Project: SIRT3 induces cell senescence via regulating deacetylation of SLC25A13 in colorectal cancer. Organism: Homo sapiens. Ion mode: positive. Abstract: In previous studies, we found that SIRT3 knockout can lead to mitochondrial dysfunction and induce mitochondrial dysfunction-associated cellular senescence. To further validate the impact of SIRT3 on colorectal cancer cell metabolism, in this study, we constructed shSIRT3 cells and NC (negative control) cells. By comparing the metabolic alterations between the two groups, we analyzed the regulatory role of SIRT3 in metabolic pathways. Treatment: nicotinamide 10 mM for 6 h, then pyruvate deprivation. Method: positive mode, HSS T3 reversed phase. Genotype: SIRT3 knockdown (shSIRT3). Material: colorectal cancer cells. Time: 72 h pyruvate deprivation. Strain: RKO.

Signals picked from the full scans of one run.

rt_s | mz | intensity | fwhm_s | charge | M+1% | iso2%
89 | 544.6137 | 3.8e5 | 5 | - | - | -
90 | 162.0494 | 5.6e6 | 4 | - | - | -
90 | 312.7806 | 2.8e6 | 11 | - | - | -
90 | 338.8041 | 2.3e6 | 13 | - | - | -
90 | 398.7593 | 1.8e6 | 12 | - | - | -
90 | 147.1121 | 1.5e6 | 11 | - | - | -
90 | 396.7623 | 1.4e6 | 11 | - | - | -
90 | 388.7098 | 1.2e6 | 9 | - | - | -
90 | 110.0711 | 1.2e6 | 12 | - | - | -
90 | 324.8064 | 1.1e6 | 7 | - | - | -
90 | 608.5632 | 1.1e6 | 8 | - | - | -
90 | 606.5660 | 1.1e6 | 8 | - | - | -
90 | 402.0063 | 1.0e6 | 4 | - | - | -
90 | 330.0926 | 9.0e5 | 5 | - | - | -
90 | 574.6314 | 8.9e5 | 10 | - | - | -
90 | 448.6653 | 8.6e5 | 9 | - | - | -
90 | 780.4410 | 8.1e5 | 8 | - | - | -
90 | 632.5901 | 7.3e5 | 9 | - | - | -
90 | 782.4378 | 7.3e5 | 8 | - | - | -
90 | 610.5601 | 6.8e5 | 7 | - | - | -
90 | 486.6556 | 6.2e5 | 6 | - | - | -
90 | 354.7778 | 6.1e5 | 11 | - | - | -
90 | 440.7231 | 6.1e5 | 7 | - | - | -
90 | 781.0226 | 5.9e5 | 4 | - | - | -
90 | 460.7118 | 5.8e5 | 9 | - | - | -
90 | 576.6284 | 5.2e5 | 9 | - | - | -
90 | 622.5406 | 4.9e5 | 6 | - | - | -
90 | 438.7283 | 4.9e5 | 8 | - | - | -
90 | 508.6206 | 4.8e5 | 8 | - | - | -
90 | 800.4078 | 3.8e5 | 6 | - | - | -
90 | 119.0834 | 3.7e5 | 3 | - | - | -
91 | 156.0761 | 4.9e6 | 10 | - | - | -
91 | 314.7776 | 4.7e6 | 9 | - | - | -
91 | 258.8165 | 4.7e6 | 10 | - | - | -
91 | 140.9028 | 4.6e6 | 13 | - | - | -
91 | 196.8642 | 4.0e6 | 11 | - | - | -
91 | 372.7360 | 3.8e6 | 9 | - | - | -
91 | 206.8929 | 3.7e6 | 8 | - | - | -
91 | 374.7331 | 3.3e6 | 9 | - | - | -
91 | 432.6914 | 3.0e6 | 8 | - | - | -
91 | 272.7932 | 2.0e6 | 9 | - | - | -
91 | 490.6497 | 1.9e6 | 9 | - | - | -
91 | 220.0077 | 1.8e6 | 3 | - | - | -
91 | 434.6886 | 1.7e6 | 9 | - | - | -
91 | 143.0332 | 1.6e6 | 5 | - | - | -
91 | 330.7516 | 1.4e6 | 9 | - | - | -
91 | 260.8135 | 1.3e6 | 9 | - | - | -
91 | 492.6469 | 1.3e6 | 9 | - | - | -
91 | 514.6763 | 1.3e6 | 9 | - | - | -
91 | 428.6974 | 1.2e6 | 9 | - | - | -
91 | 458.7148 | 1.2e6 | 11 | - | - | -
91 | 296.8196 | 1.1e6 | 12 | - | - | -
91 | 516.6733 | 1.1e6 | 9 | - | - | -
91 | 390.7070 | 1.0e6 | 9 | - | - | -
91 | 282.0075 | 9.9e5 | 4 | - | - | -
91 | 446.6682 | 9.8e5 | 9 | - | - | -
91 | 332.7487 | 9.6e5 | 8 | - | - | -
91 | 382.7648 | 9.3e5 | 5 | - | - | -
91 | 264.8511 | 9.0e5 | 6 | - | - | -
91 | 550.6049 | 8.8e5 | 9 | - | - | -
91 | 202.1792 | 8.5e5 | 9 | - | - | -
91 | 546.6104 | 8.3e5 | 9 | - | - | -
91 | 266.8482 | 7.9e5 | 7 | - | - | -
91 | 436.7330 | 7.9e5 | 12 | - | - | -
91 | 604.5688 | 7.6e5 | 7 | - | - | -
91 | 512.6792 | 7.4e5 | 9 | - | - | -
91 | 392.7041 | 6.5e5 | 8 | - | - | -
91 | 504.6266 | 6.3e5 | 9 | - | - | -
91 | 277.9658 | 5.9e5 | 4 | - | - | -
91 | 494.6438 | 5.8e5 | 6 | - | - | -
91 | 784.4351 | 5.8e5 | 8 | - | - | -
91 | 185.0759 | 5.6e5 | 15 | - | - | -
91 | 187.0568 | 5.5e5 | 9 | - | - | -
91 | 564.5821 | 5.0e5 | 7 | - | - | -
91 | 552.6019 | 5.0e5 | 5 | - | - | -
91 | 664.5244 | 4.7e5 | 8 | - | - | -
91 | 412.7362 | 4.5e5 | 11 | - | - | -
91 | 217.0462 | 4.4e5 | 11 | - | - | -
91 | 562.5852 | 4.1e5 | 4 | - | - | -
91 | 796.4137 | 4.1e5 | 7 | - | - | -
91 | 240.8585 | 4.0e5 | 15 | - | - | -
91 | 442.7204 | 4.0e5 | 4 | - | - | -
91 | 688.5502 | 3.9e5 | 7 | - | - | -
91 | 129.1382 | 3.9e5 | 10 | - | - | -
91 | 393.8827 | 3.9e5 | 3 | - | - | -
91 | 532.6471 | 3.8e5 | 8 | - | - | -
91 | 302.8277 | 3.8e5 | 9 | - | - | -
92 | 222.8875 | 4.6e6 | 16 | - | - | -
92 | 198.8612 | 3.7e6 | 12 | - | - | -
92 | 316.7748 | 3.2e6 | 9 | - | - | -
92 | 430.6943 | 2.8e6 | 9 | - | - | -
92 | 370.7390 | 1.8e6 | 9 | - | - | -
92 | 192.0316 | 1.8e6 | 4 | - | - | -
92 | 316.8222 | 1.8e6 | 15 | - | - | -
92 | 230.9630 | 1.7e6 | 10 | - | - | -
92 | 488.6528 | 1.6e6 | 9 | - | - | -
92 | 454.7205 | 1.3e6 | 12 | - | - | -
92 | 376.7301 | 1.3e6 | 9 | - | - | -
92 | 548.6078 | 1.2e6 | 9 | - | - | -
92 | 252.9448 | 1.0e6 | 9 | - | - | -
92 | 400.7562 | 9.6e5 | 11 | - | - | -
92 | 142.8999 | 9.6e5 | 10 | - | - | -
92 | 572.6340 | 9.3e5 | 10 | - | - | -
92 | 328.7546 | 9.1e5 | 9 | - | - | -
92 | 374.7806 | 9.0e5 | 11 | - | - | -
92 | 185.0412 | 8.7e5 | 12 | - | - | -
92 | 318.7718 | 8.6e5 | 10 | - | - | -
92 | 432.7388 | 8.0e5 | 12 | - | - | -
92 | 414.7331 | 7.3e5 | 9 | - | - | -
92 | 298.8167 | 6.6e5 | 11 | - | - | -
92 | 214.0134 | 6.3e5 | 3 | - | - | -
92 | 310.9030 | 6.1e5 | 8 | - | - | -
92 | 386.7128 | 5.9e5 | 10 | - | - | -
92 | 244.8694 | 5.4e5 | 10 | - | - | -
92 | 146.0264 | 5.3e5 | 3 | - | - | -
92 | 690.5474 | 5.2e5 | 10 | - | - | -
92 | 470.6947 | 4.9e5 | 9 | - | - | -
92 | 332.7960 | 4.6e5 | 13 | - | - | -
92 | 666.5211 | 4.6e5 | 6 | - | - | -
92 | 798.4120 | 4.5e5 | 5 | - | - | -
92 | 392.7514 | 4.5e5 | 8 | - | - | -
92 | 378.7273 | 4.5e5 | 6 | - | - | -
92 | 624.5375 | 4.3e5 | 6 | - | - | -
92 | 200.0397 | 4.3e5 | 10 | - | - | -
92 | 494.7386 | 4.2e5 | 14 | - | - | -
92 | 570.6371 | 4.0e5 | 9 | - | - | -
92 | 350.9210 | 3.9e5 | 16 | - | - | -
92 | 620.5427 | 3.9e5 | 6 | - | - | -
92 | 221.9870 | 3.8e5 | 14 | - | - | -
92 | 175.1182 | 5.7e6 | 12 | 1 | 7 | -
92 | 208.9812 | 2.2e6 | 11 | - | - | -
92 | 260.8610 | 1.7e6 | 16 | - | - | -
92 | 309.2018 | 1.1e6 | 14 | - | - | -
92 | 207.9712 | 9.0e5 | 14 | - | - | -
92 | 472.6917 | 7.6e5 | 10 | - | - | -
92 | 214.8350 | 6.7e5 | 13 | - | - | -
92 | 274.8376 | 6.4e5 | 14 | - | - | -
92 | 630.5924 | 5.7e5 | 10 | - | - | -
92 | 156.8768 | 4.9e5 | 10 | - | - | -
92 | 182.0415 | 4.8e5 | 4 | - | - | -
92 | 444.6713 | 4.5e5 | 7 | - | - | -
92 | 176.9916 | 4.0e5 | 10 | - | - | -
93 | 318.8193 | 1.7e6 | 15 | - | - | -
93 | 378.7746 | 5.5e5 | 14 | - | - | -
93 | 265.9295 | 3.7e5 | 13 | - | - | -
93 | 842.4398 | 3.7e5 | 6 | - | - | -
93 | 574.6788 | 3.7e5 | 7 | - | - | -
94 | 320.8163 | 4.7e5 | 13 | - | - | -
94 | 520.7150 | 4.6e5 | 8 | - | - | -
94 | 576.6757 | 4.5e5 | 11 | - | - | -
94 | 433.9898 | 4.4e5 | 7 | - | - | -
95 | 374.0346 | 3.4e6 | 12 | - | - | -
95 | 258.8640 | 2.5e6 | 15 | - | - | -
95 | 434.7359 | 1.3e6 | 11 | - | - | -
95 | 150.0131 | 1.0e6 | 13 | - | - | -
95 | 400.8039 | 7.7e5 | 15 | - | - | -
95 | 212.8379 | 7.2e5 | 10 | - | - | -
95 | 342.7981 | 6.8e5 | 13 | - | - | -
95 | 155.0419 | 6.8e5 | 12 | - | - | -
95 | 489.9518 | 6.6e5 | 7 | - | - | -
95 | 460.7590 | 6.2e5 | 14 | - | - | -
95 | 156.0259 | 5.9e5 | 15 | - | - | -
95 | 334.7931 | 5.3e5 | 14 | - | - | -
95 | 212.9524 | 4.7e5 | 12 | - | - | -
95 | 280.1376 | 4.2e5 | 6 | - | - | -
95 | 177.0238 | 3.8e5 | 18 | - | - | -
95 | 260.0257 | 3.7e5 | 17 | - | - | -
96 | 352.0530 | 4.8e6 | 19 | 1 | 11 | -
96 | 164.0286 | 2.3e6 | 19 | - | - | -
96 | 284.8873 | 1.5e6 | 20 | - | - | -
96 | 376.7776 | 1.4e6 | 12 | - | - | -
96 | 431.9933 | 1.3e6 | 9 | - | - | -
96 | 185.9894 | 1.2e6 | 16 | - | - | -
96 | 128.0314 | 7.1e5 | 15 | - | - | -
96 | 344.8424 | 6.7e5 | 13 | - | - | -
96 | 169.9850 | 6.5e5 | 16 | - | - | -
96 | 436.7803 | 5.8e5 | 14 | - | - | -
96 | 402.8009 | 5.4e5 | 14 | - | - | -
96 | 496.7356 | 5.2e5 | 15 | - | - | -
96 | 276.8350 | 5.2e5 | 14 | - | - | -
96 | 133.0603 | 5.0e5 | 18 | - | - | -
96 | 516.7207 | 4.9e5 | 10 | - | - | -
96 | 491.9485 | 4.6e5 | 8 | - | - | -
96 | 482.7407 | 4.5e5 | 6 | - | - | -
96 | 551.9511 | 4.2e5 | 8 | - | - | -
96 | 390.0084 | 3.7e5 | 10 | - | - | -
97 | 200.9057 | 1.5e6 | 16 | - | - | -
97 | 164.0075 | 1.4e6 | 22 | - | - | -
97 | 438.7773 | 6.0e5 | 12 | - | - | -
97 | 202.9027 | 5.1e5 | 18 | - | - | -
97 | 346.0456 | 5.1e5 | 14 | - | - | -
97 | 378.8220 | 5.1e5 | 17 | - | - | -
97 | 178.0078 | 4.3e5 | 14 | - | - | -
97 | 368.0268 | 4.0e5 | 13 | - | - | -
97 | 311.9814 | 3.7e5 | 27 | - | - | -
98 | 472.0115 | 9.3e5 | 21 | - | - | -
98 | 518.7178 | 5.8e5 | 11 | - | - | -
98 | 305.9474 | 5.2e5 | 15 | - | - | -
98 | 313.0276 | 4.7e5 | 28 | - | - | -
98 | 375.0380 | 4.1e5 | 12 | - | - | -
99 | 450.0295 | 9.6e5 | 24 | - | - | -
99 | 493.9932 | 9.3e5 | 17 | - | - | -
99 | 322.8607 | 9.2e5 | 13 | - | - | -
99 | 104.1107 | 8.4e5 | 14 | - | - | -
99 | 278.8793 | 7.3e5 | 17 | - | - | -
99 | 238.0438 | 5.0e5 | 26 | - | - | -
99 | 214.0052 | 5.0e5 | 14 | - | - | -
99 | 458.7620 | 4.5e5 | 14 | - | - | -
100 | 360.0450 | 6.8e5 | 18 | - | - | -
100 | 190.9706 | 6.4e5 | 15 | - | - | -
100 | 336.8376 | 5.2e5 | 13 | - | - | -
100 | 283.9867 | 5.1e5 | 17 | - | - | -
100 | 148.0032 | 4.4e5 | 15 | - | - | -
100 | 290.9365 | 4.2e5 | 5 | - | - | -
100 | 440.8218 | 3.9e5 | 11 | - | - | -
100 | 498.7803 | 3.8e5 | 10 | - | - | -
100 | 320.8638 | 2.5e6 | 18 | - | - | -
100 | 382.8636 | 2.1e6 | 14 | - | - | -
100 | 342.8456 | 1.8e6 | 17 | - | - | -
100 | 112.0390 | 6.6e5 | 17 | - | - | -
100 | 216.0621 | 5.6e5 | 29 | - | - | -
100 | 382.0269 | 4.7e5 | 10 | - | - | -
100 | 98.9808 | 4.6e5 | 23 | - | - | -
100 | 462.8036 | 4.3e5 | 10 | - | - | -
100 | 323.0096 | 4.1e5 | 15 | - | - | -
101 | 240.9236 | 1.6e6 | 12 | - | - | -
101 | 404.8452 | 8.7e5 | 11 | - | - | -
101 | 113.0594 | 6.8e5 | 19 | - | - | -
101 | 168.9888 | 4.6e5 | 12 | - | - | -
102 | 502.8219 | 5.5e5 | 12 | - | - | -
103 | 116.9945 | 7.5e5 | 17 | - | - | -
103 | 100.9884 | 5.2e5 | 17 | - | - | -
103 | 119.0852 | 5.1e5 | 16 | - | - | -
104 | 113.0231 | 7.6e5 | 14 | - | - | -
104 | 360.8816 | 4.9e5 | 14 | - | - | -
105 | 242.1122 | 1.2e6 | 10 | - | - | -
106 | 173.0202 | 7.6e5 | 20 | - | - | -
106 | 246.1071 | 4.7e5 | 10 | - | - | -
106 | 263.1448 | 3.9e5 | 12 | - | - | -
107 | 196.9602 | 5.0e5 | 18 | - | - | -
108 | 81.0702 | 5.3e6 | 43 | - | - | -
108 | 203.2221 | 4.1e5 | 35 | - | - | -
109 | 190.0116 | 5.6e6 | 42 | - | - | -
109 | 157.0100 | 1.6e6 | 6 | - | - | -
109 | 178.9918 | 1.5e6 | 7 | - | - | -
109 | 283.1246 | 1.3e6 | 12 | - | - | -
109 | 338.0633 | 7.9e5 | 17 | - | - | -
109 | 369.3495 | 5.2e5 | 39 | - | - | -
109 | 200.9738 | 4.3e5 | 7 | - | - | -
109 | 320.9316 | 3.7e5 | 3 | - | - | -
110 | 115.0387 | 4.2e6 | 81 | - | - | -
110 | 143.0332 | 3.0e6 | 22 | - | - | -
110 | 144.0648 | 2.3e6 | 23 | - | - | -
110 | 126.0545 | 2.1e6 | 31 | - | - | -
110 | 129.0541 | 1.1e6 | 30 | - | - | -
110 | 310.1115 | 7.2e5 | 23 | - | - | -
110 | 192.9743 | 5.7e5 | 14 | - | - | -
110 | 298.9499 | 4.5e5 | 5 | - | - | -
110 | 155.1059 | 4.0e5 | 20 | - | - | -
111 | 324.0574 | 3.6e6 | 7 | 1 | 9 | -
111 | 346.0382 | 1.7e6 | 5 | - | - | -
111 | 186.9993 | 1.1e6 | 22 | - | - | -
111 | 368.0202 | 5.5e5 | 5 | - | - | -
111 | 140.9941 | 4.2e5 | 28 | - | - | -
112 | 254.9739 | 1.4e6 | 19 | - | - | -
112 | 267.1183 | 3.9e5 | 15 | - | - | -
113 | 335.0621 | 7.4e5 | 5 | - | - | -
113 | 384.9649 | 4.2e5 | 15 | - | - | -
113 | 145.1216 | 4.2e5 | 40 | - | - | -
113 | 101.0961 | 4.1e6 | 56 | - | - | -
113 | 413.0853 | 7.2e5 | 25 | - | - | -
113 | 322.9909 | 5.5e5 | 22 | - | - | -
113 | 192.0097 | 4.9e5 | 29 | - | - | -
113 | 249.1068 | 4.4e5 | 3 | - | - | -
114 | 135.0023 | 2.9e6 | 13 | - | - | -
114 | 111.0551 | 5.8e5 | 37 | - | - | -
115 | 362.9832 | 1.2e6 | 22 | - | - | -
115 | 148.0961 | 8.7e5 | 9 | - | - | -
115 | 341.0014 | 7.1e5 | 21 | - | - | -
115 | 118.0812 | 6.4e5 | 10 | - | - | -
115 | 143.0696 | 4.0e5 | 28 | - | - | -
115 | 413.9539 | 3.7e5 | 20 | - | - | -
116 | 133.0312 | 5.3e6 | 3 | - | - | -
116 | 148.0597 | 4.4e6 | 13 | 1 | 7 | -
116 | 140.0675 | 2.9e6 | 9 | - | - | -
116 | 188.0343 | 2.3e6 | 13 | - | - | -
116 | 336.0460 | 2.0e6 | 7 | - | - | -
116 | 269.1342 | 7.0e5 | 9 | - | - | -
116 | 366.0945 | 6.7e5 | 16 | - | - | -
116 | 119.0830 | 6.3e5 | 6 | - | - | -
116 | 358.0279 | 6.1e5 | 4 | - | - | -
117 | 137.1318 | 2.7e6 | 37 | - | - | -
117 | 108.0443 | 1.2e6 | 42 | - | - | -
117 | 113.0231 | 9.2e5 | 26 | - | - | -
117 | 196.0994 | 8.3e5 | 5 | - | - | -
117 | 229.1171 | 7.5e5 | 5 | - | - | -
117 | 282.0626 | 4.1e5 | 8 | - | - | -
117 | 264.0522 | 4.0e5 | 9 | - | - | -
118 | 124.0582 | 1.1e6 | 9 | - | - | -
118 | 210.0161 | 5.2e5 | 13 | - | - | -
119 | 153.0593 | 4.3e6 | 13 | - | - | -
119 | 652.0489 | 5.4e5 | 13 | - | - | -
119 | 162.0753 | 2.1e6 | 7 | - | - | -
119 | 630.0670 | 8.4e5 | 16 | - | - | -
119 | 113.0594 | 7.9e5 | 15 | - | - | -
119 | 194.0473 | 6.1e5 | 8 | - | - | -
119 | 157.0344 | 5.1e5 | 7 | - | - | -
119 | 80.0209 | 4.5e5 | 27 | - | - | -
119 | 237.2200 | 3.9e5 | 38 | - | - | -
120 | 194.0213 | 1.3e6 | 11 | - | - | -
120 | 118.0496 | 7.6e5 | 88 | - | - | -
120 | 102.9989 | 3.7e5 | 5 | - | - | -
121 | 143.0332 | 2.6e6 | 7 | - | - | -
121 | 228.0619 | 1.4e6 | 6 | - | - | -
121 | 261.1542 | 4.0e5 | 6 | - | - | -
122 | 191.0475 | 2.0e6 | 5 | - | - | -
122 | 129.0541 | 1.4e6 | 29 | - | - | -
122 | 330.0925 | 9.6e5 | 10 | - | - | -
122 | 83.0494 | 7.0e5 | 36 | - | - | -
123 | 217.0671 | 2.5e6 | 7 | - | - | -
123 | 124.0389 | 2.4e6 | 8 | - | - | -
123 | 151.0738 | 1.4e6 | 4 | - | - | -
123 | 192.0315 | 1.0e6 | 7 | - | - | -
123 | 141.0651 | 9.7e5 | 5 | - | - | -
123 | 246.1071 | 7.4e5 | 7 | - | - | -
123 | 173.0912 | 4.8e5 | 6 | - | - | -
123 | 301.1249 | 4.3e5 | 5 | - | - | -
123 | 277.1016 | 4.3e5 | 3 | - | - | -
123 | 146.0262 | 3.8e5 | 9 | - | - | -
124 | 130.0858 | 2.1e6 | 86 | - | - | -
124 | 160.1323 | 1.7e6 | 7 | - | - | -
124 | 111.0439 | 9.7e5 | 38 | - | - | -
124 | 293.9957 | 7.5e5 | 12 | - | - | -
124 | 174.0346 | 4.9e5 | 16 | - | - | -
125 | 167.0919 | 5.2e6 | 4 | 1 | 7 | -
125 | 196.0197 | 1.4e6 | 14 | - | - | -
125 | 222.1113 | 4.1e5 | 13 | - | - | -
125 | 85.0286 | 3.5e6 | 57 | - | - | -
125 | 207.9654 | 1.3e6 | 12 | - | - | -
125 | 341.0601 | 1.1e6 | 29 | - | - | -
125 | 608.0853 | 9.3e5 | 16 | - | - | -
125 | 428.0342 | 8.2e5 | 5 | - | - | -
125 | 142.0492 | 6.1e5 | 10 | - | - | -
125 | 193.0010 | 5.0e5 | 11 | - | - | -
125 | 161.9602 | 4.8e5 | 8 | - | - | -
125 | 160.0596 | 4.3e5 | 9 | - | - | -
126 | 103.0389 | 3.5e6 | 58 | - | - | -
126 | 113.0207 | 2.0e6 | 10 | - | - | -
126 | 223.0330 | 1.4e6 | 11 | - | - | -
126 | 96.0445 | 1.3e6 | 54 | - | - | -
126 | 192.0857 | 1.0e6 | 7 | - | - | -
126 | 201.0511 | 9.9e5 | 12 | - | - | -
126 | 121.1219 | 9.6e5 | 11 | - | - | -
126 | 373.1026 | 6.6e5 | 31 | - | - | -
126 | 279.9861 | 5.4e5 | 10 | - | - | -
126 | 251.9912 | 5.2e5 | 10 | - | - | -
126 | 155.0808 | 4.7e5 | 15 | - | - | -
126 | 233.1120 | 4.0e5 | 3 | - | - | -
127 | 146.0916 | 1.7e6 | 5 | - | - | -
127 | 190.9626 | 9.3e5 | 7 | - | - | -
127 | 288.1062 | 5.0e5 | 5 | - | - | -
127 | 139.0747 | 4.3e5 | 36 | - | - | -
127 | 596.0923 | 4.1e5 | 10 | - | - | -
127 | 326.0824 | 4.0e5 | 10 | - | - | -
127 | 105.0560 | 3.9e5 | 4 | - | - | -
128 | 153.0399 | 4.8e6 | 5 | - | - | -
128 | 137.0582 | 4.3e6 | 5 | - | - | -
128 | 234.0960 | 1.6e6 | 12 | - | - | -
128 | 119.0350 | 8.3e5 | 5 | - | - | -
128 | 301.9815 | 6.1e5 | 10 | - | - | -
128 | 221.1526 | 5.6e5 | 44 | - | - | -
128 | 158.0429 | 5.6e5 | 3 | - | - | -
128 | 174.9905 | 5.1e5 | 12 | - | - | -
128 | 106.0499 | 4.9e5 | 4 | - | - | -
129 | 175.0410 | 2.0e6 | 19 | - | - | -
129 | 233.9809 | 1.8e6 | 10 | - | - | -
129 | 186.0864 | 1.6e6 | 5 | - | - | -
129 | 133.0489 | 9.0e5 | 31 | - | - | -
129 | 113.0594 | 7.7e5 | 13 | - | - | -
129 | 379.1450 | 5.7e5 | 6 | - | - | -
129 | 113.0383 | 5.7e5 | 16 | - | - | -
130 | 126.0545 | 2.3e6 | 25 | - | - | -
130 | 172.0595 | 1.5e6 | 12 | - | - | -
130 | 91.0544 | 1.3e6 | 87 | - | - | -
130 | 139.0384 | 6.9e5 | 31 | - | - | -
130 | 115.0751 | 6.5e5 | 45 | - | - | -
130 | 206.0649 | 6.0e5 | 12 | - | - | -
131 | 152.0490 | 5.4e6 | 9 | - | - | -
131 | 143.0333 | 2.8e6 | 28 | - | - | -
131 | 99.0441 | 2.5e6 | 70 | - | - | -
131 | 152.0468 | 2.4e6 | 9 | - | - | -
131 | 189.1224 | 2.3e6 | 9 | - | - | -
131 | 151.9966 | 1.8e6 | 6 | - | - | -
131 | 152.1183 | 1.5e6 | 8 | - | - | -
131 | 98.0601 | 1.4e6 | 405 | - | - | -
131 | 138.0544 | 1.0e6 | 12 | - | - | -
131 | 128.0419 | 8.8e5 | 266 | - | - | -
131 | 112.0391 | 8.7e5 | 357 | - | - | -
131 | 103.0583 | 4.8e5 | 17 | - | - | -
131 | 477.0933 | 4.3e5 | 9 | - | - | -
